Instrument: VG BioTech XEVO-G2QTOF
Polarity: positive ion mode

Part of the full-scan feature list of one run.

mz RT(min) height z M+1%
169.123 4.93 2.0e2 - -
549.127 4.93 1.8e2 - -
629.204 4.94 2.0e2 - -
499.238 4.94 1.9e2 - -
112.018 4.96 3.0e2 - -
169.976 4.96 2.7e2 - -
186.956 4.96 2.5e2 - -
211.168 4.97 2.5e2 - -
660.248 4.97 2.2e2 - -
680.232 4.97 2.1e2 - -
171.995 4.97 1.3e2 - -
231.048 4.97 1.2e2 - -
577.168 5.01 2.3e2 - -
595.165 5.01 1.8e2 - -
147.932 5.01 1.4e2 - -
662.220 5.01 1.2e2 - -
163.040 5.02 2.1e2 - -
339.105 5.04 1.4e2 - -
1171.366 5.06 4.4e2 - -
586.252 5.06 4.2e2 - -
449.106 5.06 2.1e2 - -
417.158 5.06 1.7e2 - -
181.125 5.06 1.4e2 - -
604.258 5.08 3.1e2 - -
707.373 5.08 2.7e2 - -
211.131 5.08 1.4e2 - -
761.132 5.13 2.8e2 - -
1121.378 5.13 2.7e2 - -
579.188 5.13 1.9e2 - -
581.226 5.15 1.2e2 - -
763.121 5.18 2.3e2 - -
543.179 5.18 2.2e2 - -
582.218 5.18 1.6e2 - -
554.240 5.20 4.2e2 - -
457.289 5.22 4.7e2 - -
623.135 5.22 4.6e2 - -
643.183 5.22 4.2e2 - -
111.022 5.22 2.6e2 - -
726.370 5.22 2.4e2 - -
663.141 5.26 2.3e2 - -
555.233 5.26 1.3e2 - -
818.268 5.28 3.3e2 - -
449.196 5.28 2.1e2 - -
455.278 5.28 1.5e2 - -
1217.315 5.30 4.5e2 - -
745.144 5.30 1.8e2 - -
153.130 5.30 1.5e2 - -
583.232 5.32 3.8e2 - -
533.259 5.32 3.5e2 - -
573.138 5.32 2.3e2 - -
467.252 5.32 2.2e2 - -
439.246 5.32 1.9e2 - -
612.271 5.34 4.9e2 - -
435.254 5.39 4.2e2 - -
583.220 5.39 4.2e2 - -
111.019 5.39 4.1e2 - -
130.964 5.39 1.4e2 - -
692.239 5.39 1.4e2 - -
130.007 5.39 1.3e2 - -
465.225 5.40 3.8e2 - -
513.218 5.40 3.1e2 1 34
692.223 5.40 2.9e2 - -
155.103 5.40 2.3e2 - -
543.184 5.40 2.1e2 - -
185.156 5.40 1.8e2 - -
581.195 5.40 1.8e2 - -
504.220 5.42 3.5e2 - -
610.261 5.42 3.3e2 - -
1133.316 5.42 2.6e2 - -
496.209 5.42 1.4e2 - -
586.231 5.44 4.4e2 - -
499.231 5.44 3.8e2 - -
1135.340 5.44 2.9e2 - -
594.180 5.44 2.1e2 - -
149.929 5.44 1.9e2 - -
499.180 5.47 4.7e2 - -
628.157 5.47 3.6e2 1 40
499.211 5.47 3.0e2 - -
548.206 5.47 2.1e2 - -
263.167 5.47 1.4e2 - -
123.117 5.47 1.3e2 - -
1072.389 5.51 3.6e2 - -
1134.350 5.51 2.4e2 - -
1290.338 5.51 2.4e2 - -
1036.363 5.51 2.0e2 - -
761.132 5.54 2.6e2 - -
209.147 5.54 1.6e2 - -
762.117 5.54 1.6e2 - -
580.196 5.54 1.5e2 - -
763.131 5.57 4.7e2 - -
525.262 5.57 3.5e2 - -
213.148 5.57 1.5e2 - -
706.220 5.58 2.8e2 - -
503.222 5.58 1.3e2 - -
724.375 5.60 2.4e2 - -
449.106 5.60 1.4e2 - -
169.085 5.61 4.6e2 - -
153.127 5.61 1.9e2 - -
195.137 5.61 1.9e2 - -
512.187 5.61 1.2e2 - -
